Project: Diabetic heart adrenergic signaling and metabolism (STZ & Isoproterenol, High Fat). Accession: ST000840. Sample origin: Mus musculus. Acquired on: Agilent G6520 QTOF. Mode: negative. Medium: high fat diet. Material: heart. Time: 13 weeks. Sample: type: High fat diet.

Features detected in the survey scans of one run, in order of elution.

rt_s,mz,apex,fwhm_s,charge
627,271.974,1.2e3,9,-
627,847.486,1.0e3,23,-
627,288.969,1.0e3,31,-
627,792.528,9.0e2,20,-
628,316.793,1.3e3,7,-
628,256.222,1.2e3,19,-
629,198.880,3.2e3,33,-
629,258.834,3.0e3,27,-
629,256.837,2.8e3,30,-
629,243.054,1.6e3,11,-
629,819.547,1.5e3,92,-
629,422.752,1.1e3,11,-
630,200.877,2.3e3,44,-
630,167.030,1.6e3,9,-
630,404.786,1.1e3,11,-
630,298.825,1.1e3,17,-
630,402.788,1.0e3,13,-
630,364.795,9.9e2,29,-
630,164.967,9.8e2,12,-
630,260.831,8.9e2,33,-
631,304.841,2.5e3,28,-
631,176.971,1.4e3,16,-
631,354.841,1.1e3,15,-
631,784.457,8.7e2,14,-
632,286.876,3.0e3,18,-
632,180.915,2.9e3,19,-
632,248.880,2.0e3,29,-
632,344.833,1.9e3,16,-
632,306.838,1.8e3,30,-
632,182.912,1.2e3,28,-
632,204.957,1.1e3,14,-
632,458.806,8.9e2,19,-
633,228.919,3.0e3,16,-
633,294.888,2.0e3,14,-
633,392.836,1.1e3,16,-
633,162.949,1.1e3,20,-
633,412.800,1.1e3,9,-
633,257.051,9.9e2,12,-
633,288.873,9.1e2,33,-
634,238.871,2.7e3,33,-
634,352.845,2.4e3,16,-
634,334.880,1.2e3,13,-
634,232.985,1.0e3,7,-
635,400.849,1.4e3,14,-
635,450.792,1.0e3,15,-
635,296.829,9.3e2,27,-
635,266.063,8.7e2,16,-
636,216.959,3.8e3,10,-
636,150.989,3.5e3,21,-
636,240.868,1.9e3,41,-
636,190.982,1.7e3,24,-
636,819.565,1.3e3,14,-
636,306.987,1.2e3,12,-
636,168.996,1.0e3,13,-
636,896.562,8.5e2,29,-
637,214.035,3.5e3,18,1
637,410.801,1.4e3,19,-
637,346.829,1.1e3,15,-
638,172.013,1.4e3,17,-
638,210.946,9.6e2,5,-
638,859.483,9.2e2,28,1
639,87.002,4.8e3,21,-
639,116.017,3.9e3,21,-
639,214.944,1.5e3,23,-
639,256.948,1.1e3,21,-
639,232.989,1.0e3,17,-
640,72.987,1.0e3,19,-
641,244.988,2.4e3,17,-
641,143.042,1.9e3,22,-
641,874.492,1.2e3,23,1
642,306.991,1.3e3,16,-
642,274.915,1.0e3,15,-
643,313.035,2.9e3,11,-
643,208.947,2.1e3,23,-
643,335.016,1.5e3,13,-
643,117.016,1.1e3,21,-
643,170.952,9.4e2,18,-
644,397.054,2.5e3,13,1
644,848.563,1.8e3,19,1
644,396.059,1.4e3,11,-
645,898.581,2.0e3,17,1
645,280.964,1.3e3,17,-
645,258.982,1.1e3,13,-
645,441.053,9.8e2,12,-
646,383.096,3.5e3,21,-
646,130.042,2.2e3,8,-
646,221.999,2.0e3,14,-
646,144.959,1.7e3,18,-
646,166.940,1.6e3,21,-
646,195.798,9.7e2,18,-
647,168.954,2.7e3,21,-
647,206.980,1.4e3,22,-
647,226.912,8.6e2,16,-
649,135.035,9.7e2,9,-
650,222.002,1.2e3,4,-
651,216.043,1.8e3,5,-
651,270.959,1.7e3,13,-
651,137.025,1.3e3,8,-
651,232.986,9.9e2,14,-
652,279.052,2.2e3,7,-
652,286.047,1.7e3,6,-
652,896.552,8.8e2,17,-
653,174.006,2.5e3,7,-
653,150.012,1.8e3,9,-
653,190.035,1.7e3,5,-
653,99.001,9.0e2,8,-
653,248.957,8.8e2,17,-
654,258.065,2.7e3,6,-
654,176.972,1.9e3,37,-
654,878.552,1.3e3,10,1
654,168.066,9.4e2,17,-
655,847.483,8.6e2,7,-
656,315.108,2.8e3,10,-
656,160.050,1.9e3,10,-
656,420.081,1.9e3,11,-
656,164.967,1.2e3,32,-
656,419.076,1.0e3,9,-
656,204.957,8.8e2,13,-
656,227.078,8.4e2,7,-
657,200.049,2.5e3,9,-
657,405.136,1.3e3,32,-
657,134.037,1.1e3,26,-
658,244.087,3.8e3,11,-
658,300.090,2.6e3,9,-
658,558.339,1.6e3,9,-
658,103.032,1.5e3,11,-
658,807.959,1.5e3,93,-
658,262.052,1.4e3,10,-
658,225.079,1.4e3,12,-
658,116.026,1.2e3,12,-
658,632.225,1.1e3,9,1
658,336.001,1.0e3,9,-
658,243.090,9.7e2,8,-
658,679.249,9.0e2,7,-
659,549.150,4.6e3,8,1
659,321.064,4.1e3,11,-
659,437.188,4.0e3,5,-
659,444.181,2.7e3,8,-
659,548.152,2.1e3,9,-
659,298.027,2.1e3,13,-
659,451.153,1.5e3,11,-
659,304.050,1.4e3,9,-
659,334.004,1.4e3,8,-
659,300.021,1.1e3,11,-
659,320.009,9.2e2,11,-
660,239.101,3.4e3,18,-
660,116.958,2.5e3,179,-
660,400.035,1.3e3,11,-
660,468.088,9.8e2,7,-
660,847.462,9.3e2,10,-
660,784.456,8.7e2,47,-
661,820.543,1.5e3,18,1
661,392.833,9.4e2,16,-
661,373.112,8.5e2,11,-
661,792.541,8.3e2,13,-
662,256.222,1.3e3,55,-
662,198.951,9.7e2,12,-
662,156.947,8.4e2,17,-
663,820.534,1.6e3,24,-
663,327.216,8.6e2,57,-
664,217.105,2.0e3,12,-
666,248.959,8.5e2,17,-
667,255.968,8.8e2,11,-
668,280.221,1.6e3,123,-
668,189.999,1.1e3,9,-
669,187.980,1.4e3,4,-
669,896.563,1.1e3,52,-
670,185.982,2.8e3,10,-
670,701.161,2.3e3,19,1
670,207.963,2.0e3,10,-
670,665.188,1.2e3,25,1
670,864.539,1.2e3,62,-
670,111.007,1.0e3,9,-
670,204.900,9.8e2,26,-
670,872.520,9.5e2,38,-
673,452.073,1.5e3,42,-
675,764.485,2.9e3,233,-
675,790.502,2.5e3,224,-
675,910.515,1.1e3,90,-
675,233.038,8.9e2,6,-
675,258.133,8.6e2,16,-
676,174.094,9.3e2,4,-
677,450.072,2.0e3,25,-
677,154.936,1.4e3,57,-
677,635.182,1.0e3,59,-
678,468.083,3.5e3,33,-
678,176.034,1.1e3,56,-
680,307.097,1.5e3,13,-
680,746.483,1.3e3,152,-
680,598.473,8.8e2,35,-
682,325.014,9.5e2,29,-
682,471.084,8.4e2,28,-
683,203.090,1.0e3,26,-
683,765.508,9.9e2,72,-
684,844.527,1.9e3,57,-
684,450.074,1.9e3,27,-
684,820.540,1.8e3,12,1
685,231.050,2.6e3,27,-
685,134.886,2.6e3,66,-
685,195.074,2.3e3,25,-
686,253.031,1.4e3,11,-
686,233.044,1.3e3,7,-
686,421.206,1.1e3,52,-
686,156.066,8.6e2,13,-
689,159.067,1.1e3,22,-
689,195.799,1.0e3,51,-
690,909.514,2.0e3,119,-
691,869.546,3.4e3,114,-
691,818.553,3.1e3,118,-
691,178.048,1.2e3,18,-
691,136.882,1.1e3,65,-
691,628.517,1.1e3,43,-
691,230.130,8.7e2,9,-
692,211.049,9.9e2,10,-
693,197.795,1.3e3,66,-
693,791.510,8.6e2,25,-
694,247.028,1.6e3,33,-
694,409.062,9.2e2,34,-
695,147.056,3.0e3,11,-
695,519.088,9.1e2,40,-
695,248.959,8.4e2,11,-
696,229.996,9.7e2,10,-
697,187.058,1.9e3,12,-
697,819.556,1.8e3,101,-
698,230.134,1.2e3,4,-
698,252.055,1.0e3,20,-
698,442.119,8.9e2,5,-
698,249.021,8.6e2,33,-
699,198.883,1.1e3,11,-
701,256.220,9.6e2,10,-
702,391.050,1.2e3,24,-
703,199.060,9.4e2,11,-
703,105.012,8.8e2,12,-
704,262.858,1.4e3,25,-
705,792.542,1.1e3,37,-
707,283.043,1.5e3,14,-
707,181.096,1.1e3,8,-
708,110.064,1.3e3,20,-
709,189.076,3.2e3,27,-
709,246.927,1.3e3,4,-
709,325.022,1.2e3,11,-
709,228.962,1.1e3,13,-
709,244.892,9.4e2,28,-
710,208.972,1.8e3,12,-
711,341.000,9.6e2,10,-
712,827.238,8.8e2,17,1
712,198.887,8.3e2,8,-
713,263.039,1.1e3,12,-
714,188.969,3.1e3,12,-
714,272.816,9.2e2,8,-
717,262.859,1.4e3,30,-
718,176.972,1.3e3,74,-
718,288.789,8.6e2,15,-
720,400.766,9.3e2,20,-
720,326.836,8.6e2,9,-
721,214.857,1.5e3,44,-
722,296.803,1.1e3,7,-
723,212.862,1.4e3,25,-
723,282.237,1.3e3,74,-
723,256.222,1.2e3,45,-
723,238.851,9.6e2,11,-
724,252.052,2.1e3,45,-
724,180.942,1.2e3,27,-
724,288.786,1.1e3,11,-
724,334.798,1.0e3,22,-
725,172.946,2.6e3,57,-
725,335.064,1.0e3,11,-
727,260.866,1.5e3,38,-
727,230.831,1.3e3,14,-
727,249.019,1.1e3,24,-
727,270.827,1.0e3,11,-
728,204.901,4.1e3,123,-
728,326.829,9.7e2,20,-
729,154.905,2.7e3,19,-
729,278.833,2.4e3,91,-
729,208.061,9.5e2,8,-
730,335.062,1.2e3,36,-
730,280.829,1.1e3,58,-
730,196.903,9.4e2,16,-
731,75.003,9.8e2,9,-
731,208.950,9.7e2,9,-
732,233.034,2.0e3,13,-
732,278.043,1.5e3,6,-
732,380.069,1.1e3,9,-
733,248.960,1.2e3,82,-
734,175.041,4.2e3,11,-
735,203.089,1.4e3,9,-
735,354.761,1.1e3,74,-
737,155.036,2.1e3,9,-
737,792.544,1.2e3,22,-
738,110.891,3.6e3,113,-
738,254.861,1.1e3,9,-
738,112.888,1.0e3,57,-
740,175.040,4.6e3,7,-
740,216.086,2.5e3,18,-
741,188.896,1.7e3,10,-
741,165.030,1.2e3,11,-
741,312.783,1.1e3,9,-
741,503.257,1.0e3,8,-
741,773.492,9.4e2,10,-
741,202.071,8.3e2,8,-
742,320.946,8.6e2,8,-
743,170.996,1.5e3,9,-
743,288.790,1.3e3,18,-
743,437.055,1.3e3,24,-
743,252.879,9.5e2,12,-
744,378.086,2.5e3,9,-
744,282.988,2.0e3,11,-
744,180.940,1.1e3,10,-
744,152.986,1.1e3,8,-
744,219.087,9.1e2,6,-
744,134.925,8.8e2,5,-
745,243.061,1.9e3,24,-
745,203.045,1.8e3,25,-
745,286.794,1.1e3,39,-
745,334.807,1.0e3,9,-
745,864.536,8.7e2,9,-
746,212.861,1.6e3,54,-
746,303.105,9.3e2,11,-
747,515.256,9.4e2,69,-
748,201.053,1.6e3,22,-
748,221.015,1.5e3,23,-
748,836.411,8.5e2,79,-
748,185.079,8.4e2,20,-
749,844.531,1.1e3,76,-
749,167.069,9.0e2,25,-
750,205.070,2.0e3,30,-
750,359.975,9.0e2,7,-
751,166.007,2.9e3,11,-
752,219.018,2.5e3,27,-
752,180.943,1.2e3,8,-
752,487.260,1.1e3,21,-
752,334.803,1.1e3,25,-
752,820.532,1.1e3,33,-
752,174.038,8.5e2,7,-
753,131.073,9.1e2,32,-
754,138.932,4.6e3,132,-
754,441.112,3.3e3,113,-
754,195.039,2.9e3,11,-
754,405.139,1.3e3,133,-
754,357.153,8.4e2,11,-
755,181.017,4.6e3,38,-
756,260.865,1.5e3,77,-
756,426.696,8.5e2,40,-
757,363.057,2.4e3,25,-
757,307.051,2.1e3,10,-
757,188.892,2.1e3,86,-
757,196.911,1.4e3,16,-
757,226.089,1.2e3,20,-
757,214.859,1.1e3,75,-
758,156.980,4.5e3,62,-
758,270.837,1.3e3,14,-
758,862.433,1.3e3,120,-
758,871.545,1.0e3,58,-
759,286.794,1.0e3,16,-
759,326.825,9.2e2,14,-
759,232.827,8.7e2,58,-
759,408.737,8.7e2,12,-
760,294.806,4.7e3,103,-
761,132.930,3.2e3,108,-
761,416.741,1.4e3,65,-
761,304.761,1.2e3,66,-
761,334.809,1.1e3,17,-
761,773.501,8.5e2,10,-
761,554.648,8.3e2,30,-
762,276.839,3.4e3,94,-
762,270.833,1.3e3,49,-
762,386.708,1.1e3,27,-
762,360.778,8.8e2,5,-
762,254.864,8.4e2,43,-
763,368.738,2.3e3,92,-
763,374.757,2.3e3,72,-
763,336.797,1.0e3,43,-
764,72.964,1.4e3,94,-
764,134.929,1.1e3,23,-
765,442.115,1.2e3,105,-
765,318.840,8.5e2,9,-
765,517.256,8.5e2,10,1
766,342.809,1.7e3,76,-
766,448.691,9.4e2,32,-
766,432.714,1.6e3,81,-
766,370.735,1.5e3,58,-
766,192.945,1.1e3,43,-
766,302.766,9.7e2,67,-
767,443.111,1.8e3,101,-
767,442.668,9.1e2,74,-
768,308.083,3.0e3,9,-
768,114.918,1.8e3,100,-
769,191.055,2.0e3,26,-
769,145.050,1.6e3,40,-
769,487.258,1.3e3,30,-
769,426.698,1.0e3,35,-
770,228.835,1.8e3,95,-
771,238.847,3.8e3,89,-
771,312.777,2.3e3,74,-
771,222.873,2.1e3,95,-
771,230.831,1.9e3,86,-
772,503.253,1.2e3,42,-
773,376.761,1.1e3,35,-
773,360.783,1.0e3,13,-
